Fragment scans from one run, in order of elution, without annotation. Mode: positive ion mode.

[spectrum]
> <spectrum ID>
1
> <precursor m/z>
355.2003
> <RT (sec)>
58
mz	int [%]
84.0793	10
86.0955	100
89.9764	7
91.0538	30
247.1430	23
249.1698	7
254.8670	7
263.1319	5
264.1471	11
313.9174	5
355.2010	8

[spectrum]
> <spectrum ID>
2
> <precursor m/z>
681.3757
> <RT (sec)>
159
mz	int [%]
180.1055	8
273.1410	6
331.1824	9
343.0155	9
351.2155	7
353.2242	14
381.1194	7
413.1881	10
454.2835	8
483.1231	6
483.2101	7
508.0854	6
516.2968	8
518.3240	54
519.3284	19
574.3856	10
679.3748	7
681.3821	100

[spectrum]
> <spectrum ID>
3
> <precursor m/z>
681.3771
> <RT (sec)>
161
mz	int [%]
89.0578	14
139.0717	10
193.1173	14
225.0005	9
249.0378	10
345.9917	11
347.0930	15
500.3062	15
516.2933	10
517.3110	9
518.3202	32
519.1269	9
519.3249	26
520.3372	25
566.3114	10
679.1738	13
679.3584	12
681.3826	100

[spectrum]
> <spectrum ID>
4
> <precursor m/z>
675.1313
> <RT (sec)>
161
mz	int [%]
71.0128	5
81.0368	12
85.0273	10
293.0368	7
332.1436	5
335.2077	9
339.0862	9
429.1602	10
514.2737	7
515.2910	9
529.0773	51
529.1298	5
530.0824	6
530.7156	6
531.0751	6
555.0502	5
627.7136	8
675.1314	100

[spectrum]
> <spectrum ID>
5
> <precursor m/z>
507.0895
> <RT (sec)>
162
mz	int [%]
135.0467	12
138.0646	9
145.0652	10
163.0391	48
163.1117	10
165.0140	11
177.0543	40
187.0508	13
205.0539	9
221.1382	12
301.0722	14
303.0501	100
304.0538	19
332.0349	12
357.0645	12
357.9806	11
473.2579	10
507.0955	45

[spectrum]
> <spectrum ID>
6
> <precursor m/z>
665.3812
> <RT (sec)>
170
mz	int [%]
107.0839	9
133.0862	7
139.0401	7
201.1309	9
223.1284	7
357.1971	6
423.2297	7
429.9344	8
493.2425	7
494.2373	9
501.3167	10
502.3285	28
503.3326	32
503.4284	7
504.3412	16
505.3584	14
663.3629	8
665.3868	100

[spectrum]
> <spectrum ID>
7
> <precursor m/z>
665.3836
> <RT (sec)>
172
mz	int [%]
89.0605	4
111.0408	4
143.0294	8
181.1226	9
184.0742	4
251.1575	10
265.1742	6
322.1091	5
354.9094	4
479.0733	4
485.3297	5
502.3246	25
503.3371	25
504.3429	13
505.3401	8
507.2545	5
599.9056	8
665.3882	100

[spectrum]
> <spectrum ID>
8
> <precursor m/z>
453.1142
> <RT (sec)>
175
mz	int [%]
208.1779	6
273.0349	20
306.8371	8
309.0184	6
311.1836	6
451.1589	6
453.1162	100

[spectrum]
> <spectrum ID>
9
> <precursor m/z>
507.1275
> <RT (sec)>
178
mz	int [%]
81.0714	10
85.0293	13
123.0396	5
163.0416	5
219.1767	9
302.9347	8
317.0284	8
317.0790	48
317.1105	6
318.0835	10
345.0741	100
346.0785	19
346.3859	6
380.1616	6
505.1086	7

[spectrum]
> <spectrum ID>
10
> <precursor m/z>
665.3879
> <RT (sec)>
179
mz	int [%]
89.0609	12
104.9929	9
301.0561	8
370.9388	9
374.2005	8
452.9720	8
458.2999	6
466.2980	8
500.9819	8
501.3163	16
502.3216	20
503.3258	13
505.3459	11
506.3520	7
533.9160	11
663.2675	8
663.3778	13
665.3885	100

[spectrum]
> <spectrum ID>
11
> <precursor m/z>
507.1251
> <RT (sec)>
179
mz	int [%]
163.0361	9
166.0901	7
177.0531	10
193.0436	10
302.0563	5
317.0804	62
318.0862	11
343.1008	7
344.1068	8
345.0744	100
346.0717	19
347.0876	13
349.7486	7
354.1856	9

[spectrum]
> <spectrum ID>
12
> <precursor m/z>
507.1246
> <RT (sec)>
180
mz	int [%]
45.0326	10
99.0421	11
203.0570	5
227.1760	9
239.0901	11
260.9420	6
261.0927	7
317.0783	54
318.0832	22
319.0838	5
345.0749	100
345.1111	5
346.0791	30
447.9899	8

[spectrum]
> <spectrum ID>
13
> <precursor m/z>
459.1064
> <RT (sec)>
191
mz	int [%]
119.0477	8
120.0548	7
147.0409	10
168.0750	7
183.0621	7
252.0684	7
253.0469	9
279.0604	7
280.0746	7
293.0498	7
296.0665	12
299.1869	8
305.0764	7
305.1751	9
305.3821	7
307.0626	100
308.0608	23
459.1076	43

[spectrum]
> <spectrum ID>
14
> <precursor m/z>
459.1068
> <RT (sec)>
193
mz	int [%]
85.0632	5
90.9747	8
181.8548	8
228.0793	7
240.0712	11
251.0706	5
273.0099	7
279.0627	20
280.0686	15
307.0592	100
308.0670	9
332.8661	4
341.9507	5
353.1384	5
399.8495	4
459.1100	32

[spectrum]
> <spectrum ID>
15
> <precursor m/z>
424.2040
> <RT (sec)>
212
mz	int [%]
105.0320	9
221.9492	22
275.0733	10
277.9332	15
314.8220	11
405.2253	18
407.0769	11
424.2036	100

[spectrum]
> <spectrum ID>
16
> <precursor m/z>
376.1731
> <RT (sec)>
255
mz	int [%]
77.0398	7
105.0323	42
115.9839	4
149.0594	100
149.0772	13
150.0600	14
158.9703	7
248.9648	5
273.0909	6
317.0003	3
361.0281	5

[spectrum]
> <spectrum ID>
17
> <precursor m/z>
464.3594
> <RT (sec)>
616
mz	int [%]
57.0694	11
90.9779	7
141.9879	7
156.9504	9
171.1392	100
245.1528	8
330.9258	5

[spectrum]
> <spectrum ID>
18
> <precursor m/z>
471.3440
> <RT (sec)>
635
mz	int [%]
87.0434	8
165.1271	8
200.9497	13
212.1300	12
217.0396	8
246.9203	11
255.1765	6
264.9250	8
285.9030	4
349.0554	6
395.8617	4
404.8723	5
471.3441	100

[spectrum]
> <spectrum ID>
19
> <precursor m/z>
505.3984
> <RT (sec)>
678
mz	int [%]
59.0610	100
60.0649	11
80.9459	8
118.9682	5
147.0898	8
175.1103	11
177.0885	6
231.9238	9
235.9621	4
255.8814	6
307.1371	7
316.0082	4
378.9911	5
428.9828	5
462.2616	9
489.3165	12
505.3970	6

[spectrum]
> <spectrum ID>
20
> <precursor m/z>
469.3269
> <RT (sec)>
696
mz	int [%]
57.0707	9
71.0858	4
84.0803	11
177.1114	7
187.0370	100
187.9464	8
188.0912	7
188.9372	4
205.0497	5
264.9439	8
274.8876	6
283.1786	6
287.9063	5
301.2033	6
303.2808	4
347.0654	5
451.3636	6
469.3272	86

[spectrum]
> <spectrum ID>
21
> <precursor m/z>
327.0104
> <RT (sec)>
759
mz	int [%]
59.0487	8
86.0975	22
86.9836	9
91.0530	9
98.9836	100
107.9668	8
119.0871	7
120.9867	9
143.0656	4
156.9651	6
171.0778	8
233.1624	7
325.2180	10

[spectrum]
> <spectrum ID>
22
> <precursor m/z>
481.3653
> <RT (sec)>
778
mz	int [%]
45.0320	14
59.0610	9
71.0540	9
80.0496	10
141.1644	9
164.9921	9
170.0733	8
174.1296	10
182.0424	8
228.2069	6
265.0339	9
277.9090	8
330.2225	9
425.2717	8
439.3536	7
451.3583	7
466.3701	7
481.3661	100

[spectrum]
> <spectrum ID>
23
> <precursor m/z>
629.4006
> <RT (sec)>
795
mz	int [%]
59.0595	11
64.9777	9
69.0699	7
111.0450	8
167.1111	7
213.1398	5
226.9518	9
249.1085	5
292.9576	4
312.3030	6
324.1795	6
347.0082	7
392.1550	8
423.1644	8
525.8359	4
561.1371	5
629.4023	100

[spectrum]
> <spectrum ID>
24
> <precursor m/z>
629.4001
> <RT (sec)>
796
mz	int [%]
111.0448	9
165.0874	4
227.2039	4
253.0653	7
275.2015	7
287.1915	6
309.2826	10
313.1630	6
409.0284	4
514.1642	7
559.2883	4
611.4767	5
627.4791	4
629.4049	100

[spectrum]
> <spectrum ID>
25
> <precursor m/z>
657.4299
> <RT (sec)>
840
mz	int [%]
59.0635	11
109.0997	11
165.1292	9
171.1228	9
184.0994	8
226.9528	10
229.1201	10
301.2492	9
316.9459	7
320.0621	13
322.2032	12
383.7987	11
399.1389	9
539.2542	9
655.5015	10
657.4335	100

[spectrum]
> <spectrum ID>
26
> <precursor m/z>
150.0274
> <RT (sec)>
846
mz	int [%]
45.0324	3
45.0545	5
65.0391	60
66.0424	4
92.9866	4
93.0327	13
121.0286	100
122.0489	4
150.0265	13

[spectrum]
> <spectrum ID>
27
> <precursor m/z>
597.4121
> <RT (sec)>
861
mz	int [%]
46.0646	4
69.0696	7
200.9619	5
245.0706	6
255.2314	5
366.2823	4
421.1580	6
455.3573	5
517.3389	3
542.8778	5
543.4753	4
548.2228	6
595.4274	4
597.4097	100

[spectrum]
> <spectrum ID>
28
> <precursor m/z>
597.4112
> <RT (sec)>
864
mz	int [%]
81.0702	9
83.0844	7
90.9772	5
163.1143	7
172.9797	4
185.1203	6
203.0485	6
204.0563	5
227.2039	6
255.0860	6
283.2646	7
347.9464	6
387.2389	6
455.4250	7
457.1422	5
461.0025	4
595.2686	7
597.4109	100

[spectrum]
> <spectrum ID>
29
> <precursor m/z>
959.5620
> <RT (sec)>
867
mz	int [%]
81.0677	5
226.9524	4
260.0267	6
337.2646	3
338.2611	3
354.1998	5
418.8792	4
503.4231	3
557.7905	6
658.1827	4
681.3422	29
682.3518	12
683.3580	4
797.5150	6
798.5223	5
959.5717	100

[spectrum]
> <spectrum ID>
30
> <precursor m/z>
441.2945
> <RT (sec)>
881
mz	int [%]
59.0592	23
93.0681	10
95.0861	11
123.1186	11
130.0488	10
146.0416	7
152.1974	7
226.2185	9
263.1635	8
285.0958	9
372.2990	8
405.2748	6
405.3301	5
441.2979	100

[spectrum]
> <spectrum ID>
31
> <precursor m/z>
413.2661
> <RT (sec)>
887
mz	int [%]
46.0644	11
86.0962	10
89.0581	10
90.9767	11
91.0546	13
95.0852	14
96.0906	11
123.0840	11
139.0908	9
139.1467	12
145.0461	8
153.1253	9
177.0518	9
216.9162	9
242.1604	13
302.1616	7
371.2511	7
413.2653	100

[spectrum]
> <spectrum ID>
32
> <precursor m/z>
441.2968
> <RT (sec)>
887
mz	int [%]
57.0708	6
86.0971	10
95.0840	9
132.0901	7
139.0749	5
160.1171	5
164.1024	5
191.1793	6
231.1453	5
296.2346	6
315.1544	19
329.1756	6
423.3545	5
439.3623	10
441.2999	100

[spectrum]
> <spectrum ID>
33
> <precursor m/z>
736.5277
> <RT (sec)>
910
mz	int [%]
125.0948	7
171.1412	5
183.1710	10
419.2905	8
448.8955	11
482.2996	7
493.2891	9
501.3880	6
556.4769	9
567.4293	6
574.4802	8
620.0299	6
736.5312	100

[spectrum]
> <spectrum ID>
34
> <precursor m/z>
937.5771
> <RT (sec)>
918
mz	int [%]
95.0871	60
97.0276	48
128.1510	68
283.2615	62
335.2525	47
337.2683	33
574.4878	45
594.4915	38
659.3641	100
660.3707	34
681.3422	95
682.3495	29
777.5338	37

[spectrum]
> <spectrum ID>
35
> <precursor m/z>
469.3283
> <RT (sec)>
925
mz	int [%]
71.0850	7
86.0961	5
89.0580	7
95.0830	4
100.1145	6
129.0574	9
153.0581	8
189.0931	5
195.1196	4
209.1152	5
235.2063	6
246.1388	6
250.1521	5
304.0533	4
310.9694	7
401.2947	6
433.3691	8
469.3279	100

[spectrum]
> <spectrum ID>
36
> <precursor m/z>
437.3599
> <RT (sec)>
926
mz	int [%]
83.0844	20
89.0563	9
97.1011	9
113.1325	13
164.9194	8
177.1649	15
179.0910	9
183.1773	9
203.1806	10
217.0146	7
235.1495	7
249.2593	6
251.1263	10
288.1912	6
401.2716	7
421.1880	7
435.4164	10
437.3590	100

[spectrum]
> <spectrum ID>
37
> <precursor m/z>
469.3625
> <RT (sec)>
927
mz	int [%]
57.0808	4
59.0593	9
69.0694	6
79.0555	6
89.0588	5
129.0717	5
137.0597	3
143.0711	5
189.0166	5
267.0598	3
285.1785	6
291.1400	3
329.1745	7
433.3716	7
469.3637	100

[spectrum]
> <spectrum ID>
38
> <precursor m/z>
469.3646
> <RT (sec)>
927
mz	int [%]
71.0842	3
137.0612	6
179.1060	2
181.0528	3
185.0443	5
206.1122	4
217.0377	5
393.2072	4
402.2975	3
410.3273	3
433.3610	6
433.4611	4
434.3886	4
467.4088	2
469.3650	100

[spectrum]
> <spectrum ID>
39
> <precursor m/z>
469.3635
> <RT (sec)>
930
mz	int [%]
57.0703	3
85.0634	2
134.0868	2
137.0954	2
170.1572	2
177.0527	2
177.1155	2
203.0086	2
204.0152	2
213.0948	3
267.1170	2
298.2479	1
329.1698	1
330.1617	1
371.3314	1
423.2037	1
433.3676	2
469.3642	100

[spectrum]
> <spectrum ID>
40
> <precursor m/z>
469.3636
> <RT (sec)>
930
mz	int [%]
59.0599	3
85.1005	1
123.8676	1
133.9938	1
137.0977	1
171.0059	1
175.1474	2
203.0143	2
233.0265	2
288.2559	2
329.1782	1
380.1278	2
401.0537	2
433.3740	1
469.3644	100

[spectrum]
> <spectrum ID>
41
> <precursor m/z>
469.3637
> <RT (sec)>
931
mz	int [%]
86.1039	3
89.0597	2
97.1008	2
105.0678	2
158.0460	1
203.0316	2
221.0404	1
221.1353	2
283.1725	2
291.1615	2
329.1747	2
330.1748	2
355.1300	2
401.1920	2
418.8216	2
451.3745	1
452.4127	1
469.3658	100

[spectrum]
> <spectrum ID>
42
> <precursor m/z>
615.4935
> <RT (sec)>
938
mz	int [%]
55.0533	18
69.0783	14
85.1030	11
91.0602	14
93.0691	16
97.1011	12
107.0840	12
113.0934	11
123.0794	12
147.1154	16
161.1331	21
177.1648	12
261.2112	14
311.2422	12
323.2219	12
337.2760	14
563.1005	14
615.4933	100

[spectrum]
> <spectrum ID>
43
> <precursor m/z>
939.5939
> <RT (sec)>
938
mz	int [%]
275.2552	7
322.9695	4
331.1785	5
347.0961	11
354.0486	5
405.1220	6
497.2999	4
576.4943	4
589.3068	6
659.3519	12
660.3658	6
683.3729	13
937.6161	3
939.6039	100

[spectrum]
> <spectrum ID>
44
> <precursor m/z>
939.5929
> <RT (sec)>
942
mz	int [%]
85.0302	20
89.0574	12
202.0777	13
313.2815	21
314.2714	14
337.2693	11
338.2765	12
594.5100	15
659.3628	32
661.3692	12
662.3597	17
683.3640	100
684.3626	19
713.1447	14
777.5413	19
778.4782	15
778.5611	14
937.5865	18

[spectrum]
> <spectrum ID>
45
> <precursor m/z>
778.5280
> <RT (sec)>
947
mz	int [%]
81.0687	3
86.0969	12
95.0855	4
104.1041	4
124.9993	5
146.9807	18
184.0727	100
573.4887	5
574.4927	5
595.4705	7
719.4541	5

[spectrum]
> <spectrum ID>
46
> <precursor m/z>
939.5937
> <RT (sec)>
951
mz	int [%]
103.0403	13
136.1172	9
146.9796	13
215.1418	8
339.2842	6
426.2675	8
442.2473	7
543.4141	7
586.2089	7
661.0302	6
672.7742	8
683.3558	17
699.3351	6
729.6240	7
779.5254	7
939.6001	100

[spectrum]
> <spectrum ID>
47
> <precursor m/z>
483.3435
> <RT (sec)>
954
mz	int [%]
80.9483	7
85.0641	6
123.1157	8
130.0831	6
134.1029	5
135.1144	6
148.0964	9
158.9661	8
194.9759	10
283.1734	4
299.2548	5
319.0534	6
330.0988	5
375.1703	7
410.8690	7
433.0758	6
468.3557	6
483.3477	100

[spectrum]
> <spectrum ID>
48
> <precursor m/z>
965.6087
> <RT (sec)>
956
mz	int [%]
86.0322	5
98.0313	5
335.2649	5
366.1071	6
369.2476	5
483.1822	4
583.5889	4
668.1165	3
681.2986	4
681.3421	22
682.3610	7
687.3896	4
688.3881	3
689.4209	4
803.5657	10
931.5537	3
963.5845	7
965.6190	100

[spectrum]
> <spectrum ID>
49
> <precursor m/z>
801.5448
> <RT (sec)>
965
mz	int [%]
95.0872	8
116.0414	5
146.0508	5
146.9796	5
151.1476	5
161.1307	7
176.1513	6
243.0845	9
493.9689	5
500.3319	4
519.2908	18
521.3116	30
522.3055	13
523.3222	13
619.4531	4
731.4443	4
799.5208	4
801.5467	100

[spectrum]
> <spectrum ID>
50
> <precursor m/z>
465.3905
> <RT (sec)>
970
mz	int [%]
57.0686	9
74.0959	12
100.0490	7
101.0599	8
123.1193	9
142.0636	9
149.0561	8
181.1206	6
194.1166	8
215.1181	6
249.1291	12
308.1566	8
318.8761	11
389.1930	5
401.7987	8
447.1151	6
463.2669	11
465.3926	100

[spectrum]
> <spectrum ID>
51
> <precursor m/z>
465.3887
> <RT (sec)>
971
mz	int [%]
57.0702	23
60.0588	10
72.0432	13
85.0997	16
109.1075	11
125.1320	7
127.1100	11
142.1656	12
195.1079	8
210.1945	11
241.1895	10
333.9091	9
400.3598	6
405.1292	9
465.3946	100

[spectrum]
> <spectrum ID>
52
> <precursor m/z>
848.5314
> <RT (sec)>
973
mz	int [%]
59.0610	10
87.0988	9
89.0620	9
123.0427	12
123.1151	7
135.1158	9
146.9820	100
147.9842	12
250.1433	15
494.3864	9
575.5053	16
597.4825	59
598.4836	18
599.2455	8
721.4685	36
722.4849	8
780.5537	27
781.5486	13

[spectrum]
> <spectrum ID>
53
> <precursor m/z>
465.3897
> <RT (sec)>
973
mz	int [%]
74.0465	7
81.0695	12
89.0596	12
90.9788	10
111.0797	10
157.0860	9
159.0513	8
163.9916	9
182.0567	12
200.9526	6
229.1541	7
338.1660	12
419.3826	7
448.2662	11
465.3927	100

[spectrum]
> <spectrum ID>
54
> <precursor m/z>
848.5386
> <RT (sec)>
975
mz	int [%]
67.0624	12
86.0957	27
87.0976	8
146.9817	100
273.1324	8
480.3655	8
543.2982	10
575.5049	16
576.5065	14
597.4846	32
598.4956	13
599.4933	9
721.4750	48
722.4761	21
780.4203	9
780.5556	45
781.5565	27
848.5472	27

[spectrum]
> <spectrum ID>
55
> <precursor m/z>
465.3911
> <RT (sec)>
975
mz	int [%]
45.0356	9
87.0432	8
89.0605	7
90.9768	8
107.0835	5
109.0747	7
123.1145	14
125.0573	7
151.1095	7
164.9261	6
174.1318	5
178.0932	7
282.1501	7
313.1614	4
380.2263	6
449.1683	6
461.0789	10
465.3905	100

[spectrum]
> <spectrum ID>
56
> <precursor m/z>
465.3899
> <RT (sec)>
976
mz	int [%]
95.0848	5
111.0432	5
123.1162	5
129.0746	6
131.0866	5
133.0848	5
133.1050	6
150.0231	5
229.1561	4
257.2501	4
283.1791	3
313.2151	3
384.2776	5
403.2749	4
405.1876	4
447.3842	5
465.3913	100

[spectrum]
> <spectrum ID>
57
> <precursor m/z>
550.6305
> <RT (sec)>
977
mz	int [%]
59.0594	11
71.0846	10
79.0524	6
114.0905	5
124.1165	11
244.1472	7
299.3443	28
550.6296	100

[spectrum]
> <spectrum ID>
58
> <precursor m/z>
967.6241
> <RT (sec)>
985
mz	int [%]
86.1151	9
95.0969	5
113.0934	8
163.0566	6
303.0536	6
337.2713	6
341.3023	6
521.3088	5
549.3018	4
599.4999	4
601.1575	8
683.3604	9
687.3869	5
688.4147	5
692.8790	5
781.5513	4
806.5401	4
967.6320	100

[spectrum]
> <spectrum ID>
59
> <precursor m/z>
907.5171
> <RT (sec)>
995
mz	int [%]
95.0975	6
112.1187	7
494.0172	5
495.1715	6
534.7799	5
569.2068	100
570.2102	46
571.2047	16
572.2134	17
597.1965	18
600.2206	8
601.2324	19
628.2205	20
629.2221	43
630.2233	31
631.2318	11
632.2315	5
907.5272	29

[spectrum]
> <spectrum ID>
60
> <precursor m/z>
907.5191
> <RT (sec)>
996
mz	int [%]
83.0872	5
111.1158	11
543.2132	6
569.2054	100
570.2045	49
571.2047	25
596.1918	5
597.2040	5
598.2074	5
599.1935	6
601.2299	8
602.2374	5
628.2128	14
629.2265	33
630.2272	20
631.2209	9
847.5027	5
907.5319	13

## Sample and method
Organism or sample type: Nepenthes x ventrata
MS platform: Bruker Daltonics maXis series
Extract: non-polar (MTBE)
Material: leaf blade
Method: diluted 1:10 injection, positive mode
Time: 72 h
Treatment: fed Drosophila melanogaster
Project: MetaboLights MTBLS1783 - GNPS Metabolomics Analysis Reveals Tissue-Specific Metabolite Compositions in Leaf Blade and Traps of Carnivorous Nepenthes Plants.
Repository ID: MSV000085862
